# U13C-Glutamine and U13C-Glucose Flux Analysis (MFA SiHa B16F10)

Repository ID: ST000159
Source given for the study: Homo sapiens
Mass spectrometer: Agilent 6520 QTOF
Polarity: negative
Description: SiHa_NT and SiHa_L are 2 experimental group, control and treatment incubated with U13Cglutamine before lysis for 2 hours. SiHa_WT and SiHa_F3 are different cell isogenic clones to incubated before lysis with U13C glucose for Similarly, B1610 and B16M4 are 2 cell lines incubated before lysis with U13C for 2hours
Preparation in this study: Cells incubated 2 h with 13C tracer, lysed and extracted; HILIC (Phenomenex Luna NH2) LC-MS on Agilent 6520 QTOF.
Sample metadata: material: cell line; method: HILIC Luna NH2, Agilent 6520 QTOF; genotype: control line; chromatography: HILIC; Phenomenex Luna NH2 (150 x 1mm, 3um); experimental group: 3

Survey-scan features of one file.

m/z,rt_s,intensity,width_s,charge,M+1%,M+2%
149.008,152,2.1e3,11,-,-,-
617.479,152,1.8e3,14,1,48,-
91.023,152,1.7e3,11,-,-,-
442.134,152,1.4e3,26,-,-,-
703.568,152,1.2e3,20,-,-,-
336.325,152,1.1e3,16,-,-,-
701.590,153,3.0e3,14,1,55,-
533.387,153,2.3e3,11,-,-,-
359.122,153,2.0e3,10,-,-,-
224.029,153,1.9e3,10,-,-,-
682.585,153,1.7e3,22,-,-,-
352.853,153,1.5e3,19,-,-,-
715.599,153,1.2e3,15,1,60,-
171.138,153,1.1e3,34,-,-,-
314.079,154,2.8e3,10,-,-,-
443.130,154,2.0e3,21,-,-,-
297.047,154,1.7e3,7,-,-,-
149.054,154,1.5e3,13,-,-,-
225.026,154,1.4e3,9,-,-,-
473.382,154,1.3e3,8,-,-,-
388.813,154,1.2e3,29,-,-,-
635.212,154,1.2e3,10,-,-,-
441.132,155,3.6e3,29,-,-,-
211.129,155,2.2e3,8,-,-,-
479.177,155,2.0e3,18,-,-,-
315.080,155,1.5e3,10,-,-,-
235.180,156,3.7e3,13,-,-,-
212.079,156,2.7e3,15,-,-,-
345.120,156,1.6e3,23,-,-,-
727.990,156,1.2e3,20,-,-,-
433.137,156,1.0e3,18,-,-,-
264.159,157,2.3e3,15,-,-,-
120.040,157,1.9e3,108,-,-,-
528.296,157,1.8e3,5,1,43,-
457.237,157,1.5e3,17,-,-,-
958.971,157,1.5e3,16,-,-,-
332.270,157,1.4e3,31,-,-,-
121.039,157,1.4e3,8,-,-,-
256.237,157,1.2e3,31,-,-,-
940.000,157,1.1e3,23,-,-,-
236.180,157,1.1e3,13,-,-,-
691.974,157,1.1e3,40,-,-,-
626.347,159,2.9e3,14,1,43,-
494.324,159,2.3e3,16,-,-,-
509.343,159,2.2e3,19,-,-,-
616.329,159,1.7e3,16,-,-,-
527.320,159,1.3e3,19,-,-,-
590.314,160,3.3e3,15,1,43,-
608.390,160,2.4e3,15,1,61,-
436.254,160,1.6e3,17,-,-,-
636.346,160,1.5e3,20,-,-,-
522.354,160,1.4e3,14,-,-,-
531.305,160,1.2e3,9,-,-,-
418.076,160,1.2e3,21,-,-,-
564.352,160,1.2e3,12,-,-,-
579.342,160,1.1e3,17,-,-,-
668.291,160,9.9e2,16,-,-,-
578.344,161,3.5e3,15,1,37,-
618.344,161,2.9e3,14,1,39,21
538.347,161,2.1e3,16,-,-,-
528.300,161,1.8e3,11,1,42,-
410.237,161,1.6e3,20,-,-,-
606.363,161,1.6e3,16,-,-,-
478.295,161,1.4e3,16,-,-,-
461.270,161,1.2e3,8,-,-,-
334.057,161,1.1e3,16,-,-,-
526.315,162,3.7e3,15,-,-,-
594.377,162,2.5e3,16,-,-,-
459.249,162,1.8e3,19,-,-,-
227.084,162,1.8e3,20,-,-,-
532.299,162,1.4e3,19,-,-,-
611.396,162,1.3e3,7,-,-,-
560.334,162,1.2e3,20,-,-,-
595.373,163,3.2e3,18,-,-,-
567.353,163,3.0e3,17,-,-,-
530.302,163,3.0e3,19,-,-,-
332.059,163,2.2e3,12,-,-,-
431.217,163,1.9e3,22,-,-,-
610.402,163,1.7e3,16,-,-,-
560.341,163,1.5e3,9,-,-,-
600.351,163,1.5e3,6,-,-,-
664.382,163,1.4e3,11,-,-,-
592.346,163,1.2e3,17,-,-,-
591.322,163,1.2e3,7,-,-,-
617.345,163,1.0e3,20,-,-,-
490.151,164,3.6e3,12,1,23,-
596.386,164,3.0e3,13,-,-,-
598.381,164,2.4e3,17,1,41,-
463.286,164,2.0e3,14,-,-,-
507.328,164,1.7e3,17,-,-,-
361.121,164,1.3e3,23,-,-,-
174.958,164,1.2e3,9,-,-,-
484.131,165,2.2e3,14,-,-,-
489.154,165,1.4e3,13,-,-,-
531.299,165,1.1e3,10,-,-,-
326.033,167,1.0e3,22,-,-,-
256.060,169,1.2e3,11,-,-,-
361.004,170,1.1e3,8,-,-,-
367.027,172,2.4e3,52,-,-,-
112.051,172,1.7e3,41,-,-,-
208.070,172,1.6e3,119,-,-,-
347.079,172,1.6e3,13,-,-,-
361.009,172,1.3e3,21,-,-,-
187.040,172,9.9e2,9,-,-,-
283.030,173,3.7e3,74,-,-,-
598.389,173,1.4e3,7,-,-,-
255.087,173,1.3e3,13,-,-,-
222.048,174,1.2e3,16,-,-,-
177.041,174,1.1e3,39,-,-,-
399.117,175,1.5e3,65,-,-,-
157.124,175,1.3e3,9,-,-,-
343.119,175,1.0e3,18,-,-,-
285.044,176,1.4e3,35,-,-,-
120.986,178,1.2e3,102,-,-,-
182.074,178,1.2e3,46,-,-,-
255.088,179,1.5e3,37,-,-,-
381.224,180,2.2e3,17,-,-,-
335.225,180,2.1e3,13,-,-,-
208.074,180,1.3e3,16,-,-,-
321.209,181,2.4e3,13,-,-,-
473.280,181,2.4e3,12,-,-,-
368.115,181,2.3e3,17,-,-,-
380.153,181,2.1e3,15,-,-,-
193.059,181,1.9e3,51,-,-,-
348.133,181,1.6e3,40,-,-,-
368.978,181,1.0e3,10,-,-,-
366.109,182,2.7e3,74,-,-,-
413.127,182,1.1e3,13,-,-,-
791.488,183,3.2e3,17,1,50,-
734.532,183,2.5e3,17,-,-,-
433.144,183,1.7e3,39,-,-,-
670.522,183,1.7e3,17,1,42,-
817.503,183,1.6e3,21,-,-,-
706.500,183,1.1e3,20,-,-,-
351.219,183,1.1e3,16,-,-,-
429.079,184,1.1e3,7,-,-,-
465.163,185,1.5e3,11,-,-,-
567.206,185,1.3e3,40,-,-,-
834.585,185,1.1e3,9,-,-,-
760.558,186,3.6e3,10,-,-,-
337.204,186,2.6e3,18,-,-,-
367.212,186,1.8e3,12,-,-,-
171.138,186,1.0e3,48,-,-,-
307.194,187,2.3e3,18,-,-,-
250.144,187,1.5e3,16,-,-,-
526.295,188,2.4e3,14,-,-,-
735.528,188,2.3e3,19,-,-,-
368.115,188,2.2e3,62,-,-,-
323.189,188,1.8e3,14,-,-,-
404.143,188,1.7e3,38,-,-,-
504.307,188,1.0e3,21,-,-,-
279.163,189,3.9e3,17,-,-,-
500.277,189,3.6e3,19,-,-,-
463.299,189,2.8e3,19,-,-,-
347.076,189,1.6e3,27,-,-,-
281.107,189,1.3e3,43,-,-,-
845.533,189,1.1e3,20,-,-,-
474.360,190,2.7e3,15,-,-,-
660.842,190,2.6e3,14,1,28,62
524.277,190,2.4e3,17,-,-,-
222.050,190,1.6e3,23,-,-,-
732.505,190,1.5e3,25,-,-,-
573.216,190,1.3e3,32,-,-,-
220.051,191,2.9e3,55,-,-,-
397.226,191,1.8e3,14,-,-,-
696.539,191,1.5e3,12,-,-,-
493.332,191,1.1e3,13,-,-,-
758.505,191,1.0e3,10,-,-,-
315.120,192,2.4e3,18,-,-,-
731.490,192,2.2e3,18,-,-,-
836.545,192,1.5e3,24,1,48,-
91.031,192,1.2e3,22,-,-,-
501.276,192,1.1e3,8,-,-,-
439.289,192,1.0e3,7,-,-,-
345.128,193,3.0e3,63,-,-,-
492.346,193,2.1e3,19,-,-,-
501.283,193,1.3e3,20,-,-,-
263.098,194,1.6e3,23,-,-,-
359.144,194,1.2e3,19,-,-,-
758.515,194,1.1e3,15,-,-,-
475.361,194,1.1e3,15,-,-,-
483.309,194,1.1e3,24,-,-,-
248.074,194,1.0e3,30,-,-,-
796.521,195,3.3e3,36,-,-,-
502.291,195,2.8e3,19,-,-,-
767.498,195,2.0e3,26,-,-,-
259.111,195,1.7e3,41,-,-,-
152.001,195,1.7e3,53,-,-,-
476.282,195,1.4e3,21,-,-,-
455.286,195,1.0e3,13,-,-,-
305.011,196,1.8e3,51,-,-,-
438.292,196,1.1e3,17,-,-,-
734.502,197,2.8e3,5,-,-,-
757.522,197,1.9e3,20,-,-,-
390.268,198,2.9e3,18,-,-,-
558.210,198,2.2e3,87,-,-,-
183.013,198,1.1e3,35,-,-,-
823.544,199,3.2e3,26,1,56,-
761.544,199,3.0e3,21,-,-,-
413.130,199,1.0e3,6,-,-,-
